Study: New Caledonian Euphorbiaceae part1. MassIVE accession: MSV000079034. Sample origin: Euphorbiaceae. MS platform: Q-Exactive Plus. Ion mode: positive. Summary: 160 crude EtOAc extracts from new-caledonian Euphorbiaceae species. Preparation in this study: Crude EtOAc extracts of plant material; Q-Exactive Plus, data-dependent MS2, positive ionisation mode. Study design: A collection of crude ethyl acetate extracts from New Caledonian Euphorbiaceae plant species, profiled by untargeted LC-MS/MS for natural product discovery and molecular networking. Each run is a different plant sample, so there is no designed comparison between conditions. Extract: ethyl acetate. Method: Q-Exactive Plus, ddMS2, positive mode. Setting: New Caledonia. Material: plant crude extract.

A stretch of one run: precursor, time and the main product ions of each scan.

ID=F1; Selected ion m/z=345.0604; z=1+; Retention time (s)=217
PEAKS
(313.034,10000)
(330.037,9604)
(345.060,7261)
(314.038,1526)
(315.013,1183)
(285.039,1171)
(331.039,1038)
(167.034,476)

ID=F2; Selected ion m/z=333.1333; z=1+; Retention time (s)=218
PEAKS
(167.070,10000)
(147.044,3828)
(137.060,3313)
(168.073,612)

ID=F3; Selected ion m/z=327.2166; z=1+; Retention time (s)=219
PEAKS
(125.096,10000)
(97.101,8574)
(123.080,7017)
(83.086,3640)
(93.070,3210)
(81.070,3145)
(55.055,2910)
(107.086,2871)
(121.101,2771)
(189.112,2627)
(67.055,2583)
(273.185,2566)
(95.086,2435)
(119.086,2322)
(79.055,1978)
(95.050,1964)
(69.034,1355)
(165.091,1300)

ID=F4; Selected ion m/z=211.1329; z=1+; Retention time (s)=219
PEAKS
(81.034,10000)
(83.050,3994)
(83.086,3899)
(95.049,3145)
(81.070,2939)
(79.055,2612)
(91.055,2377)
(119.086,2335)
(67.055,2212)
(105.070,1974)
(193.122,1970)
(157.101,1895)
(147.117,1876)
(55.055,1858)
(93.070,1738)
(133.101,1659)
(175.112,1464)
(97.101,1385)

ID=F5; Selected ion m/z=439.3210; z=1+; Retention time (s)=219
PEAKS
(95.086,10000)
(203.179,9023)
(109.101,8228)
(173.132,7402)
(119.086,7085)
(105.070,6924)
(107.086,5815)
(81.070,5557)
(189.164,5420)
(121.101,5254)
(147.117,4570)
(161.132,4292)
(191.179,4229)
(175.148,4138)
(187.148,4031)
(133.101,3750)
(135.117,3733)
(149.132,3555)

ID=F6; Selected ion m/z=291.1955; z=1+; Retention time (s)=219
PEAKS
(291.195,10000)
(119.086,9595)
(81.070,9414)
(147.080,8457)
(93.070,6914)
(95.086,6636)
(273.185,6567)
(107.086,6274)
(123.081,6104)
(97.102,5806)
(145.101,5688)
(79.055,5630)
(67.055,5190)
(125.096,4580)
(55.055,4229)
(105.070,4197)
(117.070,4082)
(135.080,4077)

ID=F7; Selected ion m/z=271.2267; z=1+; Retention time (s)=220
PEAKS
(69.070,10000)
(97.101,8052)
(83.086,7476)
(95.086,7251)
(81.070,7212)
(109.101,4758)
(135.117,4521)
(55.055,3599)
(121.101,3567)
(133.101,3369)
(147.117,3228)
(67.055,3008)
(161.132,2544)
(107.086,2335)
(119.086,2163)
(111.117,1991)
(123.117,1938)
(93.070,1937)

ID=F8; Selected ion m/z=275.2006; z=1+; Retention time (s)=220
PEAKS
(133.101,10000)
(275.200,8940)
(105.070,8638)
(119.086,7847)
(147.117,5596)
(81.070,4917)
(91.055,4592)
(107.086,3635)
(95.086,3496)
(93.070,3477)
(67.055,3430)
(145.101,3059)
(131.085,2810)
(69.070,2751)
(136.075,2566)
(159.117,2563)
(161.132,2551)
(55.055,2417)

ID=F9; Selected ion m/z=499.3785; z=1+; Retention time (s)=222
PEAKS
(213.163,10000)
(421.346,7183)
(95.086,7002)
(199.148,6748)
(171.117,5356)
(135.117,5205)
(189.163,5166)
(109.102,4954)
(201.163,4814)
(121.101,4290)
(119.086,4163)
(107.086,4033)
(147.117,3923)
(157.101,3806)
(175.148,3689)
(173.132,3604)
(133.101,3572)
(203.179,3369)

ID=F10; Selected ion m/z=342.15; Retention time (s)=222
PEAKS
(307.135,10000)
(325.146,5913)
(305.118,4514)
(303.103,2128)
(306.139,1289)
(55.935,1094)
(90.948,1085)
(323.128,1022)
(72.938,958)
(257.101,778)
(215.058,746)
(259.062,736)
(151.977,731)
(189.006,638)
(313.146,575)
(129.971,494)
(146.974,469)
(324.152,462)

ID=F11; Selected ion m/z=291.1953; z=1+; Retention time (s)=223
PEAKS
(81.070,10000)
(291.195,8550)
(135.080,6870)
(107.086,6523)
(93.070,6274)
(119.086,6250)
(109.065,5591)
(131.086,5249)
(95.086,5181)
(145.101,5166)
(67.055,5132)
(133.101,4944)
(161.096,4727)
(105.070,4512)
(149.096,4451)
(69.071,4180)
(163.112,4065)
(55.055,4026)

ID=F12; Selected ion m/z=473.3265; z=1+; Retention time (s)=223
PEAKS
(175.148,10000)
(135.117,8525)
(189.164,6870)
(159.117,5869)
(201.127,5620)
(177.164,5474)
(219.138,4854)
(173.132,4336)
(473.327,3958)
(409.310,3750)
(95.086,3713)
(121.101,3604)
(235.169,3574)
(217.158,3184)
(247.133,3083)
(107.086,2712)
(391.299,2585)
(133.101,2500)

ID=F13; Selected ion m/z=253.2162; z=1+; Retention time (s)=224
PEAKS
(69.070,10000)
(81.070,9131)
(95.086,8809)
(83.086,7100)
(97.102,6387)
(121.101,4727)
(67.055,4617)
(55.055,4614)
(109.101,4517)
(135.117,4265)
(93.070,3579)
(133.101,3276)
(107.086,2847)
(119.086,2839)
(147.117,2617)
(123.117,2274)
(217.195,2269)
(161.132,2218)

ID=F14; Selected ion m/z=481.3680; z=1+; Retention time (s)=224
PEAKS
(95.086,10000)
(213.164,7715)
(109.101,6406)
(201.163,6357)
(135.117,5894)
(107.086,5645)
(189.164,5581)
(119.086,5107)
(191.179,5078)
(121.101,4998)
(199.148,4524)
(157.101,4221)
(81.070,4182)
(133.101,4102)
(171.117,3960)
(161.132,3857)
(175.148,3643)
(147.117,3584)

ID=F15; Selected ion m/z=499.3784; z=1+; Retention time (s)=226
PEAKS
(213.164,10000)
(421.346,8110)
(95.086,7090)
(199.148,7085)
(135.117,6064)
(189.163,5737)
(121.101,5347)
(201.164,5308)
(133.101,5181)
(119.086,5127)
(171.117,4783)
(109.101,4712)
(107.086,4661)
(161.132,4636)
(157.101,3970)
(147.117,3857)
(175.148,3721)
(173.132,3499)

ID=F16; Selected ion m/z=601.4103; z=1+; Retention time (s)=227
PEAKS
(85.029,10000)
(95.086,8643)
(199.148,7266)
(109.101,7119)
(121.101,6309)
(175.148,6021)
(189.164,5962)
(135.117,5898)
(133.101,5215)
(107.086,5171)
(187.149,5112)
(201.163,5112)
(147.117,4846)
(213.163,4744)
(191.179,4707)
(203.178,4429)
(119.085,4412)
(161.132,4263)

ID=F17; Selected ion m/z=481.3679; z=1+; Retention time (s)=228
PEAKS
(95.086,10000)
(213.163,8760)
(109.101,6450)
(201.163,5796)
(189.163,5713)
(135.117,5483)
(107.086,5264)
(121.101,5161)
(133.101,4810)
(199.148,4792)
(119.085,4539)
(81.070,4456)
(147.117,4421)
(157.101,4180)
(191.179,4128)
(171.116,4043)
(175.148,4028)
(159.117,3843)

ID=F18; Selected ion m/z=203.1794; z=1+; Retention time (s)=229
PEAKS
(203.179,10000)
(147.117,8643)
(95.086,6084)
(133.101,4329)
(109.101,4282)
(119.086,4036)
(107.086,3420)
(161.132,3113)
(105.070,3057)
(81.070,2627)
(121.101,2068)
(69.070,1707)
(189.055,1456)
(93.070,1289)
(84.960,1179)
(175.147,980)
(123.117,959)
(148.120,878)

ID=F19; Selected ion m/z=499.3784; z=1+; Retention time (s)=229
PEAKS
(213.164,10000)
(199.148,8071)
(421.346,7686)
(95.086,7646)
(109.101,6431)
(189.164,6250)
(135.117,6211)
(107.086,6040)
(121.101,5503)
(201.163,5356)
(171.116,5171)
(147.117,5020)
(119.085,4832)
(157.101,4709)
(133.101,4263)
(159.117,4197)
(173.132,4106)
(203.179,4102)

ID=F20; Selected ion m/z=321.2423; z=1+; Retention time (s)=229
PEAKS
(135.117,10000)
(149.132,7461)
(303.232,7007)
(107.086,5962)
(175.148,4824)
(285.221,3938)
(121.101,3865)
(133.101,3403)
(163.112,3340)
(99.044,3047)
(123.080,3042)
(123.117,2930)
(95.086,2803)
(125.059,2739)
(137.096,2695)
(149.096,2556)
(69.070,2228)
(93.070,2203)

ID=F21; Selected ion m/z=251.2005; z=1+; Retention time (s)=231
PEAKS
(95.086,10000)
(81.070,6670)
(109.101,4756)
(67.055,4038)
(93.070,2637)
(121.101,2502)
(83.086,2209)
(107.086,2119)
(69.070,2107)
(55.055,1561)
(123.117,1488)
(133.101,1477)
(251.200,1460)
(79.055,1371)
(135.117,1241)
(233.190,1083)
(119.086,1028)
(145.101,938)

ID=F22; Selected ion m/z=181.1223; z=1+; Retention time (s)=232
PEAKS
(111.044,10000)
(181.122,8696)
(135.117,4253)
(163.111,3635)
(107.086,3513)
(125.060,2932)
(145.101,2496)
(135.080,2269)
(95.086,2229)
(93.070,1923)
(55.055,1853)
(57.071,1428)
(121.101,1313)
(83.050,1053)
(81.070,852)
(116.972,769)
(153.127,630)
(113.060,572)

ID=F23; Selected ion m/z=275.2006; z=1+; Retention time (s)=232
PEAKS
(133.101,10000)
(275.200,9180)
(105.070,7549)
(119.086,7207)
(147.117,6245)
(137.060,5068)
(81.070,5029)
(107.086,4763)
(91.055,4419)
(135.080,3694)
(67.055,3401)
(95.086,3386)
(93.070,3074)
(145.101,3064)
(79.055,2769)
(131.086,2617)
(69.070,2487)
(55.055,2284)

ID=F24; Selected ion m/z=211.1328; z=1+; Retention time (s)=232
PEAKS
(81.034,10000)
(83.086,4578)
(83.049,4241)
(95.049,3516)
(81.070,3433)
(91.054,3394)
(95.086,3105)
(55.055,3062)
(67.055,3003)
(79.055,2537)
(193.122,2277)
(119.086,2152)
(93.070,2017)
(105.070,1923)
(97.101,1819)
(69.070,1790)
(147.117,1754)
(133.101,1750)

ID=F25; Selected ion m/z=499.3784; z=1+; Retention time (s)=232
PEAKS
(213.163,10000)
(95.086,7578)
(199.148,7363)
(109.101,6377)
(421.345,6274)
(107.086,5884)
(133.101,5693)
(119.086,5508)
(135.117,5347)
(121.101,4968)
(157.101,4849)
(201.163,4810)
(171.117,4724)
(189.164,4709)
(161.132,4448)
(159.116,4019)
(147.117,3958)
(187.148,3936)

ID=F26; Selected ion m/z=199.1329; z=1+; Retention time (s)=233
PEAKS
(111.044,10000)
(125.060,2766)
(74.097,2170)
(135.117,2117)
(163.112,1920)
(128.951,1876)
(145.101,1635)
(107.086,1586)
(95.086,1384)
(181.123,1307)
(135.080,1231)
(146.961,1157)
(93.070,1093)
(57.070,1051)
(135.945,884)
(55.055,753)
(85.065,727)
(157.100,727)

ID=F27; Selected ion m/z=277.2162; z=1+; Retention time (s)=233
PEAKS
(93.070,10000)
(121.101,9839)
(135.117,8643)
(107.086,8130)
(81.070,6382)
(95.086,5591)
(79.055,5107)
(67.055,4839)
(133.101,3826)
(149.132,3662)
(277.216,3015)
(109.101,2983)
(69.070,2871)
(119.085,2798)
(83.086,2744)
(55.055,2122)
(91.055,2102)
(105.070,2046)

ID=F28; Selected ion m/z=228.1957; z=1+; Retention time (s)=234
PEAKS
(95.086,10000)
(109.101,5640)
(81.070,4324)
(83.086,4192)
(67.055,3140)
(97.101,2135)
(69.070,2043)
(175.148,1958)
(55.055,1949)
(133.101,1329)
(119.085,1023)
(93.070,945)
(123.117,880)
(212.065,844)
(147.117,834)
(64.095,757)
(97.065,739)
(96.089,642)

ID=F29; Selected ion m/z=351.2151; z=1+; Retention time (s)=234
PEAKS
(137.060,10000)
(351.214,5781)
(111.044,1705)
(81.070,1162)
(147.117,1027)
(161.096,928)
(231.174,865)
(133.101,813)
(107.086,788)
(95.086,753)
(251.125,751)
(135.116,671)
(121.101,641)
(175.111,611)
(203.180,572)
(69.070,551)

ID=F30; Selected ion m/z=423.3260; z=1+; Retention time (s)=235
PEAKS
(187.148,10000)
(159.117,8887)
(105.070,6582)
(119.086,6025)
(95.086,5835)
(173.132,5044)
(145.101,4839)
(175.148,4146)
(121.101,4065)
(109.101,3943)
(191.179,3711)
(133.101,3630)
(189.164,3577)
(161.132,3381)
(107.086,3037)
(81.070,2632)
(135.117,2625)
(215.179,2367)

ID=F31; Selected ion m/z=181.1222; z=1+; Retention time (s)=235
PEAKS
(181.122,10000)
(111.044,8726)
(135.117,4929)
(163.112,3926)
(107.086,3691)
(125.060,3599)
(145.101,2678)
(93.070,2317)
(95.086,1901)
(55.055,1794)
(135.080,1660)
(121.101,1654)
(57.071,1299)
(116.972,1278)
(83.050,1129)
(81.070,958)
(111.081,853)
(139.075,767)

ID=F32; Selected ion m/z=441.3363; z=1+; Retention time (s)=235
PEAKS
(187.148,10000)
(105.070,7798)
(173.132,6826)
(189.164,6626)
(119.086,5557)
(175.148,5459)
(95.086,4763)
(133.101,4558)
(161.132,3950)
(121.101,3870)
(109.102,3518)
(191.179,3481)
(135.117,3325)
(107.086,3206)
(159.117,3086)
(163.148,2871)
(81.070,2537)
(147.117,2388)

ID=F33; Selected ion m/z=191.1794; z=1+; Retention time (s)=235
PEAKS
(191.179,10000)
(121.101,7793)
(135.117,7021)
(95.086,6772)
(107.086,3945)
(109.101,3740)
(69.070,2281)
(149.132,2207)
(93.070,1976)
(83.086,1697)
(81.070,1143)
(97.102,894)
(123.117,666)
(55.055,598)
(122.105,509)
(136.120,496)
(96.089,451)
(79.055,418)

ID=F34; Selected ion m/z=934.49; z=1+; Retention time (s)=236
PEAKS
(493.153,10000)
(494.156,2803)
(934.485,1293)
(405.137,428)

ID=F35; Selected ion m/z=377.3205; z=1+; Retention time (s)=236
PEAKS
(159.117,10000)
(213.164,6128)
(187.148,4697)
(81.070,4473)
(95.086,4294)
(145.101,4146)
(135.117,4065)
(119.086,3499)
(149.132,2505)
(107.086,2203)
(163.148,2080)
(121.101,1949)
(173.132,1770)
(109.101,1760)
(171.117,1494)
(133.101,1466)
(227.179,1392)
(201.164,1382)

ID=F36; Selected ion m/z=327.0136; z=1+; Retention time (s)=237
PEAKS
(327.013,10000)
(297.003,7319)
(269.008,1689)
(298.006,837)
(95.086,311)
(109.101,300)

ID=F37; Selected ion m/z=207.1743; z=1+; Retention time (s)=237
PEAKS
(135.117,10000)
(189.164,7944)
(133.101,3774)
(207.174,3328)
(147.117,3267)
(107.086,3008)
(119.086,2335)
(95.086,2000)
(115.964,1907)
(151.111,1641)
(105.070,1627)
(163.148,1289)
(93.070,1257)
(109.101,1173)
(81.070,1077)
(149.133,1022)
(161.132,1013)
(190.167,999)

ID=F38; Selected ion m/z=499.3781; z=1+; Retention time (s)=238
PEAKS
(213.164,10000)
(199.148,7314)
(95.086,6289)
(135.117,5811)
(109.101,5479)
(133.101,5361)
(107.086,5132)
(189.163,5059)
(421.345,4810)
(171.117,4797)
(201.163,4438)
(121.101,4382)
(119.086,4329)
(147.117,4302)
(157.101,4006)
(161.132,3953)
(159.117,3247)
(175.148,3167)

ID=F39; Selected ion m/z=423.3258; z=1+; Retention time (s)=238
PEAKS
(187.148,10000)
(159.117,8716)
(105.070,6538)
(95.086,5767)
(119.086,5688)
(173.132,4927)
(145.101,4844)
(175.148,4800)
(109.101,4719)
(121.101,4534)
(191.179,4087)
(189.164,3909)
(133.101,3860)
(161.133,3652)
(135.117,3550)
(81.070,3208)
(107.086,3132)
(147.117,2649)

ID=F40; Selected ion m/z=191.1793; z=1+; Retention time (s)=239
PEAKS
(191.179,10000)
(121.101,8428)
(95.086,7319)
(135.117,6885)
(107.086,4797)
(109.101,3916)
(69.070,2771)
(93.070,2358)
(149.132,2339)
(83.086,1570)
(81.070,1245)
(97.101,1223)
(123.117,786)
(133.101,712)
(55.055,701)
(136.120,599)
(105.963,506)
(173.132,490)

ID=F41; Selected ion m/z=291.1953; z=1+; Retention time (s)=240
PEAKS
(81.070,10000)
(119.086,9424)
(135.080,8735)
(145.101,7441)
(147.080,6821)
(131.085,6045)
(107.086,5239)
(79.055,5195)
(93.070,5010)
(95.086,4902)
(109.065,4514)
(117.070,4316)
(105.070,4309)
(67.055,4207)
(273.185,4077)
(91.055,3772)
(121.065,3711)
(55.055,3701)

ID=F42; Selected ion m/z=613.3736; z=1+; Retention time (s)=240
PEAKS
(187.148,10000)
(233.153,9072)
(121.101,7627)
(191.179,7139)
(95.086,6719)
(109.101,6323)
(119.086,4829)
(161.132,4375)
(219.138,4199)
(107.086,3936)
(189.164,3774)
(135.117,3528)
(173.132,3464)
(133.101,3442)
(105.070,3430)
(159.117,3101)
(203.179,2925)
(147.117,2734)

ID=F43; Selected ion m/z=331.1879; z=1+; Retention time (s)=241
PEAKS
(331.186,10000)
(109.101,655)
(145.101,566)
(59.908,544)

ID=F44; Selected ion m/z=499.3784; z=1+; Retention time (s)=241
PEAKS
(213.164,10000)
(95.086,8618)
(199.148,7974)
(135.117,6279)
(109.101,5796)
(133.101,5562)
(171.116,5381)
(107.086,5303)
(421.345,5122)
(201.164,4998)
(121.101,4634)
(147.117,4595)
(119.086,4583)
(175.148,4226)
(157.101,4211)
(161.132,4185)
(189.164,4082)
(187.148,3887)

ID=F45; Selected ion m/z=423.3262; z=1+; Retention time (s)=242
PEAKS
(187.148,10000)
(159.117,9800)
(95.086,8550)
(119.086,6729)
(105.070,6709)
(109.101,6167)
(121.101,5723)
(173.132,5669)
(145.101,5420)
(175.148,4800)
(133.101,4734)
(81.070,4700)
(189.164,4590)
(161.132,4270)
(135.116,4253)
(107.086,4209)
(215.179,4033)
(201.163,3604)

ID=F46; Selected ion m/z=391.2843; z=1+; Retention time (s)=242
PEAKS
(149.023,10000)
(187.148,3091)
(95.086,2042)
(71.086,1500)
(81.070,1277)
(201.164,1226)
(57.071,1224)
(137.132,1161)
(109.101,1128)
(185.132,1116)
(123.117,858)
(173.132,826)
(199.148,771)
(131.085,764)
(135.117,762)
(107.086,749)
(145.101,748)
(159.117,731)

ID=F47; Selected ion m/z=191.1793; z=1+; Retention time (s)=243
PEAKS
(191.179,10000)
(121.101,7778)
(135.117,7134)
(95.086,7090)
(107.086,4358)
(109.101,4062)
(69.070,2642)
(149.132,2228)
(93.070,2109)
(83.086,1830)
(81.070,1113)
(97.101,1047)
(123.117,736)
(122.105,649)
(55.055,629)
(136.120,547)
(131.086,535)
(133.101,524)

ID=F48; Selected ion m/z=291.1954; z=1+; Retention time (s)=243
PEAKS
(135.080,10000)
(119.086,7065)
(81.070,6128)
(145.101,6104)
(131.085,5435)
(151.075,5215)
(109.065,5117)
(147.080,4714)
(79.055,4353)
(93.070,4036)
(107.086,3733)
(105.070,3660)
(117.070,3657)
(57.034,3467)
(97.101,3381)
(273.184,3372)
(55.055,3247)
(111.080,3101)

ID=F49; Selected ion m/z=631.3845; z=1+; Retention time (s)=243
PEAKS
(187.148,10000)
(191.179,7129)
(233.153,6289)
(121.101,5298)
(95.086,4504)
(109.101,4409)
(119.085,3865)
(161.132,3706)
(189.163,3440)
(135.117,3132)
(105.070,3093)
(219.138,3037)
(107.086,3018)
(133.101,2617)
(175.148,2615)
(159.117,2406)
(203.179,2301)
(173.133,2115)

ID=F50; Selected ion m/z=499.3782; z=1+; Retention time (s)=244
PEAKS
(213.164,10000)
(95.086,7456)
(199.148,6714)
(135.117,6265)
(109.101,6177)
(189.164,5967)
(119.086,5557)
(171.117,5439)
(107.086,5054)
(133.101,4912)
(421.346,4768)
(121.101,4712)
(201.163,4421)
(161.132,4094)
(147.117,3945)
(157.101,3745)
(203.179,3643)
(187.148,3633)

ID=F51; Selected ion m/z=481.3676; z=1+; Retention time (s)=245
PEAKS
(213.164,10000)
(95.086,9526)
(189.164,7974)
(109.101,7178)
(107.086,6729)
(135.117,6167)
(201.164,6079)
(119.086,5942)
(121.101,5938)
(171.117,5425)
(157.101,5156)
(199.148,4751)
(203.179,4641)
(147.117,4578)
(133.101,4231)
(81.070,4160)
(161.132,4150)
(187.148,4036)

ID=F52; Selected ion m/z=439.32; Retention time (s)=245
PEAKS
(95.086,10000)
(109.101,8628)
(119.086,7451)
(135.117,7368)
(189.164,7227)
(121.101,7031)
(107.086,6963)
(187.148,6875)
(133.101,6787)
(199.148,6621)
(147.117,6079)
(173.132,5801)
(159.117,5781)
(175.148,5708)
(203.179,5698)
(161.132,5508)
(213.164,5142)
(191.179,5015)

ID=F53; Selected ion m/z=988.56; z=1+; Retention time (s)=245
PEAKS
(85.029,10000)
(71.050,3979)
(129.055,2825)
(191.179,2118)
(95.086,2083)
(189.164,1866)
(213.164,1859)
(187.148,1813)
(199.148,1687)
(109.101,1666)
(201.164,1619)
(203.180,1558)
(421.346,1506)
(121.101,1326)
(135.117,1193)
(145.049,1191)
(107.086,1169)
(231.175,1162)

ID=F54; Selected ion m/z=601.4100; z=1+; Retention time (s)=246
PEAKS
(85.029,10000)
(199.148,8726)
(95.086,8457)
(109.101,6948)
(189.164,6709)
(175.148,6353)
(107.086,5991)
(187.148,5747)
(121.101,5693)
(135.117,5615)
(213.164,5518)
(201.164,5488)
(119.086,5464)
(191.179,5303)
(203.179,5288)
(133.101,5195)
(147.117,5161)
(173.132,4648)

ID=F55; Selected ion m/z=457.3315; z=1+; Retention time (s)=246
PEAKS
(95.086,10000)
(109.101,8853)
(191.179,7979)
(121.101,7017)
(189.164,6426)
(187.148,6377)
(135.117,6035)
(159.117,5742)
(119.086,5581)
(107.086,5322)
(185.132,5181)
(133.101,4971)
(173.132,4917)
(161.132,4436)
(175.148,4009)
(81.070,3967)
(147.117,3887)
(145.101,3743)

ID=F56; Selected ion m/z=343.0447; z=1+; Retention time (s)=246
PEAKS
(343.044,10000)
(328.021,8921)
(313.033,5454)
(285.039,1533)
(329.024,1299)
(314.037,750)
(312.998,630)
(312.026,621)
(327.013,534)

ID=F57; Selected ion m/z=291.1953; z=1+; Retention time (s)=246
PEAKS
(81.070,10000)
(119.086,9858)
(147.080,8462)
(67.055,6816)
(79.055,6592)
(57.034,6245)
(145.101,6172)
(91.055,5957)
(131.085,5674)
(97.102,5605)
(135.080,5405)
(117.070,5234)
(55.055,4851)
(107.086,4788)
(105.070,4724)
(93.070,4619)
(273.185,4077)
(95.086,4019)

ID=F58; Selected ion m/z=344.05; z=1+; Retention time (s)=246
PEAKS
(328.021,10000)
(313.033,6099)
(344.048,4138)
(329.024,3740)
(314.037,2198)
(285.039,2075)
(312.998,912)
(312.026,711)
(286.042,671)
(327.013,568)
(330.026,429)

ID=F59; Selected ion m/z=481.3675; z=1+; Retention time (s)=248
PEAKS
(95.086,10000)
(213.163,7876)
(189.164,6514)
(121.101,5723)
(107.086,5693)
(109.101,5503)
(119.086,5366)
(135.117,5024)
(157.101,4744)
(81.070,4722)
(201.163,4668)
(187.148,4497)
(199.148,4426)
(171.116,4312)
(191.179,4153)
(147.117,3948)
(203.179,3909)
(145.101,3782)

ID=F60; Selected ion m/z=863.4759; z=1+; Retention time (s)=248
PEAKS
(863.475,10000)
(803.455,3359)
(773.443,1212)
(804.457,1082)
(774.449,370)
(365.105,370)
(83.011,243)
(347.096,169)

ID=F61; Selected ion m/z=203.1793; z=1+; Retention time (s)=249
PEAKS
(203.179,10000)
(95.086,4988)
(147.117,4121)
(109.101,3076)
(107.086,2539)
(133.101,1929)
(121.101,1802)
(161.132,1722)
(105.070,1636)
(81.070,1620)
(119.086,1595)
(93.070,1084)
(175.148,815)
(123.117,627)
(69.070,562)
(67.055,389)
(84.960,380)
(148.120,336)

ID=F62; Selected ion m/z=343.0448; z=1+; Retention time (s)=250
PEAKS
(328.021,10000)
(343.045,9941)
(313.034,5845)
(285.039,1687)
(329.025,1169)
(240.232,1075)
(314.037,789)
(327.013,559)
(312.026,540)
(312.999,527)

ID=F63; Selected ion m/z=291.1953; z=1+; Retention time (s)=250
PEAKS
(119.086,10000)
(81.070,9878)
(147.080,8306)
(145.101,6855)
(135.080,6758)
(79.055,6489)
(93.070,6436)
(131.085,6270)
(95.086,6211)
(161.096,5601)
(107.086,5576)
(67.055,5356)
(55.055,4839)
(83.086,4827)
(105.070,4792)
(97.101,4727)
(291.194,4368)
(273.185,4294)

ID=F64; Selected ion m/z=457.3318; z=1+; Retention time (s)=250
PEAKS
(187.148,10000)
(159.117,9443)
(95.086,9106)
(173.132,8267)
(191.179,8135)
(121.101,7402)
(109.101,6611)
(185.132,5103)
(163.148,4597)
(145.101,4519)
(135.117,4473)
(107.086,4355)
(161.132,4106)
(119.086,4065)
(189.164,3613)
(203.179,3579)
(147.117,3496)
(131.086,3115)

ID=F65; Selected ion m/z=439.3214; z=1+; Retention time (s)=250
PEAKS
(95.086,10000)
(159.117,9404)
(187.148,8789)
(119.086,7368)
(109.101,7363)
(121.101,6899)
(145.101,6514)
(107.086,6494)
(189.163,6157)
(173.132,6104)
(147.117,5649)
(133.101,5630)
(135.117,5200)
(161.132,4949)
(105.070,4556)
(81.070,4553)
(175.148,4404)
(191.179,3877)

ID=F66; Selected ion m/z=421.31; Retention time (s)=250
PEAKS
(95.086,10000)
(213.164,8340)
(119.086,7729)
(159.117,7295)
(109.101,7285)
(133.101,6606)
(173.132,6548)
(187.148,6338)
(121.101,6250)
(107.086,6230)
(147.117,5508)
(145.101,5117)
(175.148,4937)
(105.070,4922)
(199.148,4756)
(161.132,4731)
(171.117,4717)
(81.070,4585)

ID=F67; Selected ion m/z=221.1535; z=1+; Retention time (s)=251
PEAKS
(93.070,10000)
(107.086,9165)
(221.153,6904)
(95.049,5044)
(161.132,4780)
(81.070,4758)
(95.086,3779)
(119.086,3579)
(79.055,3484)
(105.070,3440)
(185.132,2238)
(91.055,2172)
(133.101,1989)
(121.101,1976)
(69.070,1864)
(203.179,1562)
(203.143,1490)
(67.055,1438)

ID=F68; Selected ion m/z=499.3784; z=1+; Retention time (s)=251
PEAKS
(213.163,10000)
(95.086,9351)
(135.117,7349)
(109.101,6938)
(199.148,6548)
(107.086,5986)
(189.164,5938)
(171.117,5850)
(201.163,5293)
(119.086,5210)
(133.101,5112)
(421.346,4856)
(121.101,4810)
(147.117,4504)
(173.132,4458)
(157.101,4329)
(203.179,4163)
(161.133,4104)

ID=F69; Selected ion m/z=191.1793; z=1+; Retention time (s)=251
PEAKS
(191.179,10000)
(121.101,8066)
(135.117,7480)
(95.086,6636)
(109.101,4617)
(107.086,3955)
(149.132,2891)
(69.070,2563)
(93.070,2312)
(83.086,1580)
(97.101,1154)
(81.070,1142)
(55.055,798)
(145.101,720)
(133.101,709)
(105.963,687)
(123.117,607)
(136.120,575)

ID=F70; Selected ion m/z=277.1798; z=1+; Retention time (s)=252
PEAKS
(137.060,10000)
(81.070,1177)
(111.044,1100)
(138.063,626)
(109.065,562)
(93.070,557)
(95.086,523)
(107.086,461)
(147.117,460)
(135.117,427)
(121.101,425)

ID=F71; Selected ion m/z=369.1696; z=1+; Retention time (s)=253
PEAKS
(151.075,10000)
(298.120,6704)
(320.140,5503)
(81.070,4128)
(149.023,3840)
(283.096,3706)
(268.109,3457)
(305.118,3452)
(95.086,3442)
(311.128,3291)
(299.126,3230)
(150.027,3042)
(284.104,2988)
(93.070,2964)
(201.091,2708)
(189.091,2578)
(69.070,2373)
(67.055,2236)

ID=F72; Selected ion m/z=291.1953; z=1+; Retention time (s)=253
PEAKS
(135.080,10000)
(109.065,4136)
(131.086,3567)
(81.070,3494)
(119.086,3113)
(107.086,2664)
(57.034,2637)
(93.070,2542)
(161.096,2502)
(67.055,2357)
(79.055,2349)
(105.070,2294)
(149.096,2294)
(145.101,2191)
(95.086,2080)
(117.070,2076)
(55.055,1979)
(95.050,1913)

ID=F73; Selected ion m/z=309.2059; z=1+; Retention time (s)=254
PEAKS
(113.060,10000)
(163.039,2878)
(95.049,2343)
(85.065,2203)
(57.034,1135)
(67.055,793)
(109.065,558)
(81.070,547)
(85.029,510)
(107.086,449)
(135.081,435)

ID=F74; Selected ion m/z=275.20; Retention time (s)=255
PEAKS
(275.200,10000)
(133.101,8823)
(105.070,7871)
(119.086,7778)
(147.117,7314)
(91.055,4219)
(81.070,3560)
(145.101,3091)
(95.086,3086)
(93.070,2961)
(159.117,2908)
(107.086,2666)
(131.085,2219)
(67.055,2122)
(55.055,2069)
(69.071,1968)
(121.101,1937)
(161.133,1918)
